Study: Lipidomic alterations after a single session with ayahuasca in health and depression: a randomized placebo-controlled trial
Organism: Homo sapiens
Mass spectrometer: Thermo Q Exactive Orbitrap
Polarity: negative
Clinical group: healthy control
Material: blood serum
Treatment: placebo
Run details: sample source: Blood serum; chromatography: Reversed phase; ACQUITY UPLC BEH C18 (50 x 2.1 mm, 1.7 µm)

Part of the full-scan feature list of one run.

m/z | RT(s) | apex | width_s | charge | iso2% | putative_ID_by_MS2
116.9209 | 767 | 9.1e5 | 89 | - | - |
116.9286 | 774 | 1.4e6 | 96 | - | - |
497.1673 | 774 | 7.2e5 | 45 | 1 | - |
485.3068 | 775 | 6.1e5 | 31 | - | - |
129.0193 | 777 | 7.0e5 | 34 | - | - |
209.9490 | 777 | 2.7e7 | 14 | 1 | 2 |
184.9272 | 777 | 9.5e5 | 14 | - | - |
510.3284 | 778 | 7.2e5 | 37 | - | - |
203.9999 | 779 | 8.1e5 | 31 | - | - |
182.9300 | 779 | 2.6e6 | 14 | - | - |
198.9076 | 782 | 7.4e5 | 18 | - | - |
171.8886 | 782 | 6.0e5 | 18 | - | - |
211.9466 | 784 | 3.9e6 | 14 | - | - |
225.9266 | 784 | 1.8e6 | 18 | - | - |
513.3020 | 784 | 1.6e6 | 21 | 1 | - |
483.3098 | 784 | 1.4e6 | 21 | - | - |
134.8946 | 784 | 1.2e6 | 4 | - | - |
775.6124 | 784 | 8.8e5 | 4 | 1 | - |
273.0982 | 784 | 6.8e5 | 13 | - | - |
168.9141 | 785 | 8.5e5 | 29 | - | - |
173.0454 | 786 | 1.1e6 | 90 | - | - |
441.2629 | 787 | 1.2e7 | 18 | 1 | 41 |
468.2816 | 787 | 7.5e6 | 21 | 1 | - |
269.0883 | 787 | 1.3e6 | 90 | - | - |
540.3212 | 787 | 1.3e6 | 35 | 1 | - |
195.9330 | 787 | 1.1e6 | 30 | - | - |
515.2996 | 788 | 6.3e5 | 17 | 1 | - |
130.9921 | 788 | 6.0e5 | 9 | - | - |
591.2796 | 789 | 6.9e5 | 15 | - | - |
202.9968 | 790 | 9.2e5 | 21 | - | - |
245.1029 | 791 | 1.0e6 | 21 | - | - | C11H17O6-
355.0103 | 791 | 7.3e5 | 15 | - | - |
353.0135 | 791 | 1.3e6 | 21 | - | - |
229.1079 | 791 | 6.9e5 | 109 | - | - |
466.3096 | 792 | 6.7e6 | 24 | - | - |
467.3049 | 792 | 1.5e6 | 19 | - | - |
519.2791 | 792 | 1.3e6 | 17 | - | - |
118.9695 | 793 | 1.1e6 | 24 | - | - |
362.9817 | 793 | 8.9e5 | 13 | - | - |
116.9725 | 794 | 3.5e6 | 20 | - | - |
119.9470 | 794 | 3.0e6 | 31 | - | - |
387.0260 | 794 | 2.3e6 | 13 | - | - |
159.0662 | 794 | 1.3e6 | 104 | - | - |
143.9913 | 794 | 2.9e6 | 21 | - | - |
383.9836 | 794 | 1.3e6 | 20 | - | - |
143.0210 | 794 | 7.2e5 | 24 | - | - |
465.9866 | 794 | 6.7e5 | 14 | - | - |
520.9705 | 794 | 6.5e5 | 15 | - | - |
465.3071 | 795 | 2.1e7 | 25 | - | - |
469.0290 | 795 | 7.0e5 | 13 | - | - |
223.0199 | 796 | 4.8e6 | 16 | 1 | - |
305.0230 | 796 | 4.1e6 | 16 | 1 | - |
157.0505 | 796 | 2.2e6 | 13 | - | - |
627.0182 | 796 | 8.3e5 | 12 | - | - |
405.2859 | 796 | 7.5e5 | 23 | - | - |
280.9790 | 796 | 6.8e5 | 15 | - | - |
141.0169 | 797 | 8.1e7 | 40 | 1 | - |
356.9646 | 797 | 2.5e6 | 18 | - | - |
438.9674 | 797 | 1.4e6 | 16 | - | - |
121.9440 | 797 | 1.1e6 | 29 | - | - |
358.9616 | 797 | 6.8e5 | 21 | - | - |
143.0349 | 797 | 6.5e5 | 19 | - | - |
464.0156 | 797 | 6.4e5 | 19 | - | - |
145.0505 | 797 | 4.0e6 | 16 | 1 | - |
274.9618 | 797 | 1.9e6 | 27 | - | - |
227.0529 | 797 | 8.9e5 | 11 | - | - |
276.9586 | 797 | 8.0e5 | 18 | - | - |
750.5437 | 798 | 8.2e5 | 9 | 1 | - |
146.9659 | 799 | 1.4e7 | 24 | - | - |
230.0279 | 799 | 8.2e5 | 11 | - | - |
463.0123 | 799 | 5.1e6 | 18 | - | - |
545.0151 | 799 | 1.9e6 | 17 | - | - |
365.0314 | 799 | 1.4e6 | 23 | - | - |
301.9805 | 799 | 1.3e6 | 24 | - | - |
400.9981 | 799 | 1.1e6 | 15 | 1 | - |
176.9809 | 799 | 1.0e6 | 54 | - | - |
232.9244 | 799 | 6.1e5 | 17 | - | - |
381.0090 | 800 | 1.2e7 | 22 | - | - |
192.9585 | 800 | 7.5e6 | 39 | - | - |
219.9774 | 800 | 3.6e6 | 60 | - | - |
216.9916 | 800 | 9.5e5 | 11 | - | - |
448.9964 | 801 | 1.4e6 | 14 | - | - |
574.9665 | 801 | 7.0e5 | 11 | - | - |
127.0012 | 801 | 3.5e6 | 17 | - | - |
194.9555 | 801 | 2.6e6 | 29 | - | - |
352.9289 | 801 | 1.3e6 | 15 | - | - |
203.9907 | 801 | 7.4e5 | 16 | - | - |
451.2916 | 802 | 1.4e6 | 20 | - | - |
382.0125 | 802 | 1.4e6 | 22 | - | - |
394.9812 | 802 | 8.0e5 | 13 | - | - |
236.9921 | 804 | 2.8e6 | 16 | - | - |
366.9933 | 804 | 2.6e6 | 13 | - | - |
187.0097 | 804 | 1.9e6 | 17 | 1 | - |
514.9539 | 804 | 8.5e5 | 15 | - | - |
530.9995 | 804 | 7.4e5 | 14 | - | - |
269.0129 | 804 | 7.2e5 | 11 | - | - |
396.9827 | 804 | 6.5e5 | 12 | - | - |
284.9904 | 804 | 3.4e6 | 14 | - | - |
442.9794 | 804 | 2.2e6 | 9 | 1 | - |
432.9506 | 804 | 1.1e6 | 14 | - | - |
254.9487 | 804 | 1.1e6 | 14 | - | - |
606.9856 | 804 | 9.8e5 | 11 | - | - |
377.9664 | 804 | 9.1e5 | 18 | - | - |
459.9699 | 804 | 8.1e5 | 18 | - | - |
672.9347 | 804 | 6.3e5 | 8 | - | - |
202.9873 | 805 | 1.2e7 | 20 | - | - |
476.9843 | 805 | 2.0e6 | 13 | 1 | 36 |
360.9765 | 806 | 2.8e6 | 13 | 1 | - |
703.0046 | 806 | 8.1e5 | 15 | - | - |
270.9259 | 806 | 7.5e5 | 14 | - | - |
558.9877 | 806 | 6.0e5 | 9 | - | - |
682.9714 | 806 | 5.9e5 | 10 | 1 | - |
538.9982 | 807 | 6.8e6 | 16 | - | - |
283.0285 | 807 | 6.6e6 | 22 | 1 | - |
523.0206 | 807 | 1.8e6 | 11 | - | - |
524.9824 | 807 | 1.7e6 | 10 | 1 | - |
350.9476 | 807 | 1.6e6 | 15 | - | - |
344.9989 | 807 | 1.2e6 | 12 | 1 | - |
334.9700 | 807 | 7.8e5 | 14 | - | - |
379.0034 | 807 | 7.1e5 | 9 | 1 | - |
656.9555 | 807 | 6.8e5 | 10 | - | - |
376.9977 | 807 | 6.7e5 | 18 | - | - |
299.0059 | 807 | 3.2e7 | 27 | - | - |
456.9952 | 807 | 1.5e7 | 17 | 1 | 3 |
441.0176 | 807 | 3.3e6 | 18 | 1 | - |
621.0013 | 807 | 2.5e6 | 16 | - | - |
696.9874 | 807 | 2.4e6 | 16 | - | - |
216.9918 | 807 | 1.6e6 | 24 | - | - |
568.9479 | 807 | 1.3e6 | 12 | 1 | - |
574.9503 | 807 | 9.0e5 | 9 | 1 | 26 |
501.0262 | 807 | 8.6e5 | 8 | 1 | - |
460.9882 | 807 | 7.2e5 | 14 | - | - |
447.0347 | 807 | 6.3e5 | 16 | - | - |
428.9151 | 807 | 6.2e5 | 9 | - | - |
352.9445 | 807 | 6.0e5 | 12 | - | - |
554.9714 | 807 | 5.9e5 | 12 | - | - |
778.5868 | 808 | 1.1e6 | 9 | 1 | - |
775.6129 | 808 | 1.1e6 | 8 | 1 | - |
600.9689 | 808 | 9.0e5 | 10 | - | - |
302.9988 | 808 | 7.3e5 | 23 | - | - |
216.9165 | 808 | 6.0e5 | 23 | - | - |
201.0254 | 809 | 4.1e7 | 27 | 1 | 14 |
374.9919 | 809 | 3.7e7 | 19 | 1 | - |
359.0145 | 809 | 1.3e7 | 17 | 1 | 13 |
285.0259 | 809 | 9.0e5 | 27 | - | - |
614.9843 | 809 | 6.0e6 | 15 | 1 | - |
300.0093 | 809 | 2.9e6 | 28 | 1 | - |
378.9848 | 809 | 1.8e6 | 16 | 1 | - |
690.9704 | 809 | 1.2e6 | 15 | 1 | - |
772.9737 | 809 | 1.2e6 | 15 | - | - |
540.0016 | 809 | 1.0e6 | 16 | - | - |
778.9909 | 809 | 7.8e5 | 11 | - | - |
443.0150 | 809 | 6.3e5 | 7 | - | - |
220.9957 | 810 | 5.1e6 | 28 | - | - |
203.9826 | 810 | 8.1e5 | 22 | - | - |
674.9928 | 810 | 7.2e5 | 11 | - | - |
217.0028 | 811 | 2.3e8 | 29 | 1 | 1 |
681.0099 | 811 | 7.8e5 | 16 | 1 | - |
532.9811 | 812 | 6.0e6 | 16 | 1 | 6 |
517.0035 | 812 | 3.2e6 | 16 | 1 | - |
599.0069 | 812 | 1.6e6 | 15 | 1 | - |
343.0368 | 812 | 1.2e6 | 15 | 1 | - |
203.0294 | 812 | 7.6e5 | 19 | - | - |
234.9755 | 812 | 7.5e5 | 32 | - | - |
216.9943 | 813 | 1.1e6 | 21 | - | - |
217.0139 | 814 | 1.4e6 | 25 | - | - |
217.0119 | 816 | 1.1e6 | 31 | - | - |
264.9459 | 817 | 6.1e5 | 14 | - | - |
132.8677 | 818 | 1.1e6 | 14 | - | - |
134.8650 | 819 | 7.9e5 | 13 | - | - |
194.9279 | 825 | 9.3e5 | 7 | - | - |
254.9492 | 826 | 9.2e5 | 7 | - | - |
276.9311 | 827 | 9.6e5 | 7 | - | - |
146.9658 | 829 | 2.3e7 | 13 | 1 | 1 |
